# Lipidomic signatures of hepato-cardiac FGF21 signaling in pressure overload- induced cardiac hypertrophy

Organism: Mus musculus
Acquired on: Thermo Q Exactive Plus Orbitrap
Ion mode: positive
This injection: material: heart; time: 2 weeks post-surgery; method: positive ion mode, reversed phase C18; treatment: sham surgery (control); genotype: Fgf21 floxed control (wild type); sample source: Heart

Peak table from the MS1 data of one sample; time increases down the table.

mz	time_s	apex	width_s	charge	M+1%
1183.1308	1073	4.0e5	8	1	94
1209.1467	1073	3.9e5	4	1	99
400.3056	1073	8.7e4	98	-	-
1047.0053	1074	1.6e6	4	1	69
1151.0683	1074	5.8e5	4	1	86
1117.0818	1074	4.3e5	4	1	73
1089.0500	1074	3.6e5	7	1	74
1131.0987	1074	3.0e5	5	1	72
444.3320	1074	1.2e5	110	-	-
462.3425	1074	1.0e5	99	-	-
512.5041	1074	8.6e4	89	-	-
1157.1148	1075	3.0e5	8	1	88
1087.0374	1077	6.8e5	4	1	87
1130.0881	1077	2.1e5	4	-	-
1113.0532	1078	8.0e5	4	1	76
1139.0690	1078	5.0e5	3	1	77
1156.1041	1078	2.2e5	5	-	-
1182.1194	1078	1.4e5	7	-	-
1061.0218	1079	2.4e5	5	1	79
1292.1864	1079	1.5e5	3	-	-
1127.0685	1083	1.9e6	4	1	81
1101.0530	1083	1.7e6	4	1	83
1153.0844	1083	9.1e5	4	1	85
1169.1164	1083	5.5e5	4	1	94
1143.1005	1083	5.3e5	5	1	87
1197.1463	1083	5.0e5	4	1	79
1211.1623	1083	4.1e5	4	1	90
1185.1465	1083	3.8e5	4	1	86
1195.1318	1083	2.5e5	4	1	100
1223.1622	1083	2.1e5	4	1	87
1237.1783	1083	2.0e5	6	1	86
496.4209	1083	1.1e5	113	-	-
1180.1034	1084	1.3e5	4	-	-
1075.0372	1085	8.1e5	5	1	75
1117.0821	1085	2.6e5	6	1	85
1159.1300	1085	2.0e5	6	1	66
386.2536	1085	1.5e5	123	-	-
1399.3133	1086	6.9e5	4	1	105
1115.0686	1088	5.4e5	5	1	80
1141.0844	1088	4.3e5	5	1	89
1167.1003	1088	1.4e5	3	1	95
1089.0529	1089	1.5e5	4	1	74
472.3271	1091	1.3e5	121	-	-
1129.0845	1092	1.1e6	4	1	83
1155.1002	1092	7.0e5	4	1	84
1171.1318	1092	3.5e5	4	1	87
1199.1613	1092	3.0e5	4	1	75
1213.1784	1092	2.4e5	4	1	93
1197.1477	1092	2.2e5	4	1	90
1225.1780	1092	1.9e5	4	1	85
1239.1935	1092	1.6e5	4	1	81
1181.1157	1093	2.9e5	4	1	82
786.7008	1093	8.8e4	101	-	-
1103.0686	1094	3.5e5	5	1	83
1145.1136	1094	1.2e5	5	1	79
1187.1613	1094	8.6e4	4	-	-
612.5568	1096	7.9e4	94	-	-
1143.1004	1096	2.3e5	4	1	91
374.2170	1096	8.6e4	101	-	-
1169.1163	1097	1.5e5	4	1	81
661.4931	1099	8.7e4	90	-	-
1157.1160	1101	3.5e5	4	1	86
1183.1318	1101	2.4e5	5	1	86
1227.1930	1101	9.6e4	6	-	-
723.5311	1103	1.5e5	123	-	-
1131.1007	1103	1.4e5	5	1	86
548.3797	1104	1.1e5	108	-	-
584.4738	1104	8.5e4	96	-	-
792.5694	1108	8.6e4	90	-	-
358.2226	1108	8.6e4	103	-	-
236.1644	1108	8.4e4	106	-	-
378.2482	1109	1.7e5	154	-	-
425.4908	1110	1.9e5	123	-	-
408.2954	1110	1.5e5	121	-	-
1185.1473	1110	1.2e5	4	-	-
432.2593	1110	1.2e5	112	-	-
479.3926	1110	1.0e5	103	-	-
181.1223	1110	9.9e4	98	-	-
1211.1631	1110	9.4e4	3	-	-
766.5812	1112	2.3e5	138	-	-
272.2581	1112	1.1e5	110	-	-
380.2640	1112	9.2e4	104	-	-
517.3358	1112	8.1e4	83	-	-
722.5277	1112	2.8e5	133	-	-
400.2692	1112	1.7e5	125	-	-
358.3680	1112	1.1e5	111	-	-
346.2585	1112	1.0e5	108	-	-
472.3564	1112	8.9e4	72	-	-
522.3640	1112	8.0e4	90	-	-
422.3838	1112	7.7e4	63	-	-
458.3112	1113	1.5e5	136	-	-
573.4406	1113	1.1e5	102	-	-
318.3152	1114	1.7e5	137	-	-
736.5434	1115	8.3e4	95	-	-
358.2587	1115	1.9e5	139	-	-
543.4558	1115	9.8e4	88	-	-
408.2536	1115	7.8e4	53	-	-
391.2838	1116	3.4e5	127	-	-
226.1800	1117	1.8e5	148	-	-
492.4048	1117	1.3e5	108	-	-
275.2771	1117	9.6e4	114	-	-
155.1066	1117	9.1e4	86	-	-
530.4434	1118	1.7e5	107	-	-
473.3773	1119	2.8e5	97	1	43
388.2329	1119	8.6e4	100	-	-
526.2933	1120	9.6e4	10	-	-
562.3590	1120	9.2e4	98	-	-
508.3484	1120	8.5e4	92	-	-
548.3431	1120	7.9e4	84	-	-
384.3469	1120	7.8e4	88	-	-
478.3892	1121	3.0e5	138	-	-
376.2690	1121	2.3e5	148	-	-
450.3577	1121	1.1e5	103	-	-
500.3713	1122	1.9e5	136	-	-
386.2899	1122	1.3e5	125	-	-
372.2377	1122	1.1e5	110	-	-
458.3409	1122	8.7e4	61	-	-
466.4104	1122	7.8e4	74	-	-
529.4401	1123	3.9e5	104	-	-
392.2872	1123	1.0e5	100	-	-
532.3849	1123	9.0e4	103	-	-
750.5593	1125	2.3e6	125	1	52
764.5748	1125	1.6e6	125	1	53
501.4086	1125	1.0e6	98	-	-
515.4245	1125	8.7e5	98	-	-
487.3929	1125	7.4e5	96	-	-
528.4108	1125	3.9e5	223	-	-
486.3556	1125	3.3e5	151	1	28
315.2311	1125	1.9e5	98	-	-
546.4004	1125	1.7e5	136	-	-
372.2741	1125	1.6e5	137	-	-
540.4475	1125	1.1e5	108	-	-
617.4669	1125	1.1e5	102	-	-
441.3617	1125	9.7e4	101	-	-
500.3223	1125	9.0e4	95	-	-
389.2728	1125	8.0e4	93	-	-
665.4605	1125	7.8e4	88	-	-
526.4317	1126	1.7e5	144	-	-
518.3324	1126	1.3e5	120	-	-
518.3691	1126	1.2e5	118	-	-
350.2533	1126	7.7e4	71	-	-
516.4277	1128	3.0e5	104	-	-
462.3061	1128	2.7e5	151	-	-
488.3961	1128	2.3e5	110	-	-
488.3218	1128	1.5e5	136	-	-
227.1276	1128	1.2e5	115	-	-
459.3616	1128	1.0e5	66	-	-
237.1484	1128	9.7e4	90	-	-
167.1067	1128	8.9e4	102	-	-
455.3877	1128	7.7e4	58	-	-
502.4118	1129	3.3e5	109	-	-
252.2280	1129	2.5e5	108	-	-
432.2381	1129	1.1e5	104	-	-
219.1379	1129	8.4e4	101	-	-
428.3370	1129	8.0e4	98	-	-
486.3065	1129	7.8e4	89	-	-
211.1329	1129	1.1e5	108	-	-
267.1589	1129	9.9e4	114	-	-
165.0910	1129	9.1e4	108	-	-
660.4897	1130	2.4e5	153	-	-
238.2124	1130	2.4e5	121	-	-
898.7867	1130	2.0e5	26	1	61
846.7553	1130	1.5e5	28	-	-
378.2121	1130	8.8e4	102	-	-
476.2856	1130	7.7e4	91	-	-
338.3411	1131	4.7e5	123	1	25
212.1968	1131	1.6e5	111	-	-
329.2474	1131	1.3e5	94	-	-
896.7709	1131	1.1e5	26	-	-
244.1906	1131	9.4e4	95	-	-
914.8180	1131	8.5e4	34	-	-
516.3323	1132	2.4e5	137	-	-
647.4590	1132	2.2e5	134	-	-
460.3268	1132	2.0e5	136	1	26
416.2148	1132	9.4e4	95	-	-
820.7396	1132	9.1e4	31	1	66
678.4792	1132	8.5e4	100	-	-
432.2954	1133	3.2e5	152	1	24
872.7708	1133	3.0e5	24	1	58
168.1019	1133	1.5e5	125	-	-
556.4424	1133	1.1e5	111	-	-
445.1201	1133	1.0e5	14	-	-
371.1010	1133	9.7e4	14	-	-
822.7557	1133	9.3e4	41	1	63
847.7586	1133	8.8e4	21	-	-
658.5107	1133	8.2e4	87	-	-
253.1433	1133	7.9e4	89	-	-
211.1935	1134	1.3e6	118	-	-
476.3218	1134	2.2e5	137	-	-
420.2954	1134	2.2e5	137	-	-
448.2904	1134	2.1e5	150	-	-
430.3162	1134	1.7e5	136	-	-
370.2585	1134	1.4e5	125	-	-
153.0909	1134	1.4e5	121	-	-
266.2436	1134	1.3e5	95	-	-
486.3432	1134	1.2e5	108	-	-
614.4844	1134	1.1e5	118	-	-
504.3163	1134	1.0e5	100	-	-
225.2091	1134	1.4e6	104	1	12
502.3164	1134	5.7e5	151	-	-
213.1905	1134	4.5e5	111	-	-
484.3845	1134	3.7e5	154	-	-
572.4372	1134	3.5e5	149	-	-
402.2848	1134	3.4e5	152	-	-
418.2797	1134	3.2e5	151	-	-
616.4635	1134	3.0e5	129	-	-
504.3532	1134	1.8e5	137	-	-
488.3582	1134	1.3e5	121	-	-
478.3377	1134	1.0e5	106	-	-
263.0813	1134	9.5e4	56	-	-
648.4621	1134	9.1e4	83	-	-
388.3056	1134	7.9e4	94	-	-
239.2247	1135	5.9e5	98	1	15
752.5657	1135	3.0e5	152	-	-
704.5159	1135	1.9e5	139	-	-
448.3268	1135	1.8e5	135	-	-
590.4266	1135	1.5e5	136	-	-
916.8340	1135	1.4e5	110	-	-
748.5424	1135	1.4e5	125	-	-
272.1854	1135	1.0e5	111	-	-
600.4688	1135	8.7e4	102	-	-
329.1050	1135	8.3e4	18	-	-
195.1856	1136	1.0e5	110	-	-
182.1903	1136	9.6e4	112	-	-
368.4246	1137	7.1e5	193	1	28
286.3101	1137	2.6e5	153	-	-
229.2273	1137	2.5e5	19	-	-
429.2893	1137	1.7e5	12	-	-
443.3050	1137	1.7e5	11	-	-
169.1335	1137	1.1e5	103	-	-
185.1648	1137	9.7e4	105	-	-
245.1647	1137	9.5e4	105	-	-
415.2736	1137	9.2e4	7	-	-
943.8525	1137	8.3e4	34	-	-
246.2426	1137	8.3e4	113	-	-
157.1699	1137	8.1e4	11	-	-
388.3934	1138	2.9e6	5	1	29
346.3100	1138	9.8e5	5	1	21
486.5032	1138	9.0e5	5	1	37
514.5348	1138	8.9e5	7	1	37
458.4717	1138	5.9e5	5	1	39
473.2645	1138	5.2e5	5	-	-
374.3413	1138	4.5e5	5	1	28
348.3256	1138	3.8e5	5	-	-
242.2840	1138	3.6e5	131	-	-
326.3784	1138	2.5e5	5	-	-
542.5662	1138	2.4e5	8	1	39
270.3152	1138	2.2e5	157	-	-
298.3465	1138	2.2e5	5	-	-
376.3570	1138	1.7e5	6	-	-
550.6288	1138	1.6e5	137	1	39
346.3466	1138	1.5e5	113	-	-
372.3469	1138	1.1e5	101	-	-
343.2951	1138	1.0e5	10	-	-
298.2221	1138	9.5e4	8	-	-
342.2479	1138	9.1e4	4	-	-
476.3063	1138	8.8e4	8	-	-
243.0192	1138	8.7e4	10	-	-
400.3784	1138	8.0e4	87	-	-
520.3327	1138	7.9e4	8	-	-
284.3309	1139	3.3e5	6	-	-
164.1283	1139	2.7e5	13	-	-
180.1018	1139	2.6e5	7	-	-
176.1393	1139	2.5e5	4	-	-
176.1281	1139	2.4e5	11	-	-
228.2684	1139	2.1e5	6	-	-
251.1964	1139	1.8e5	4	-	-
256.2996	1139	1.2e5	94	-	-
166.0863	1139	9.2e4	63	-	-
312.3620	1139	8.6e4	4	-	-
184.1810	1140	2.4e6	6	1	11
202.1920	1140	1.6e6	6	-	-
231.2180	1140	1.2e6	6	-	-
262.2489	1140	8.6e5	5	-	-
261.2285	1140	8.3e5	6	-	-
273.2284	1140	4.1e5	5	-	-
197.1764	1140	2.2e5	7	-	-
267.2278	1140	2.2e5	7	-	-
365.1051	1140	1.4e5	6	-	-
261.1308	1140	1.2e5	21	-	-
279.2920	1140	8.8e4	5	-	-
226.9515	1143	2.0e6	14	-	-
430.9142	1143	9.7e5	10	1	6
362.9263	1143	7.5e5	11	-	-
498.9019	1143	6.1e5	10	1	7
634.8774	1143	3.6e5	7	-	-
902.8190	1143	3.4e5	6	-	-
210.1966	1143	2.6e5	14	-	-
157.1085	1143	2.4e5	12	-	-
243.9417	1143	1.8e5	30	-	-
294.9389	1143	1.5e5	12	-	-
879.7431	1143	1.5e5	9	1	64
895.7170	1143	1.4e5	19	-	-
208.0871	1143	1.3e5	8	-	-
488.8731	1143	1.0e5	7	-	-
853.7274	1143	1.0e5	10	-	-
905.7586	1143	1.0e5	9	-	-
624.8487	1143	9.0e4	8	-	-
378.9005	1143	8.5e4	11	-	-
877.7274	1143	8.3e4	9	-	-
566.8898	1144	4.7e5	7	-	-
702.8648	1144	3.6e5	7	-	-
174.1602	1144	2.5e5	8	-	-
770.8523	1144	2.2e5	7	-	-
838.8400	1144	1.6e5	7	-	-
608.8779	1144	1.4e5	10	-	-
446.8882	1144	9.7e4	10	-	-
540.8905	1144	9.1e4	12	-	-
906.8270	1144	8.9e4	7	-	-
172.0944	1145	1.6e5	24	-	-
164.9206	1145	1.1e5	22	-	-
179.0354	1145	7.9e4	19	-	-
295.9566	1147	7.7e4	10	-	-
173.2013	1148	1.4e5	18	-	-
214.2278	1152	1.0e5	30	-	-
217.1048	1153	2.3e5	40	-	-
156.0422	1158	2.9e5	37	-	-
453.1677	1160	9.7e4	35	-	-
195.1229	1168	1.4e5	31	-	-
195.1229	1174	1.3e5	5	-	-
195.1229	1178	1.4e5	6	-	-
195.1229	1190	1.4e5	10	-	-
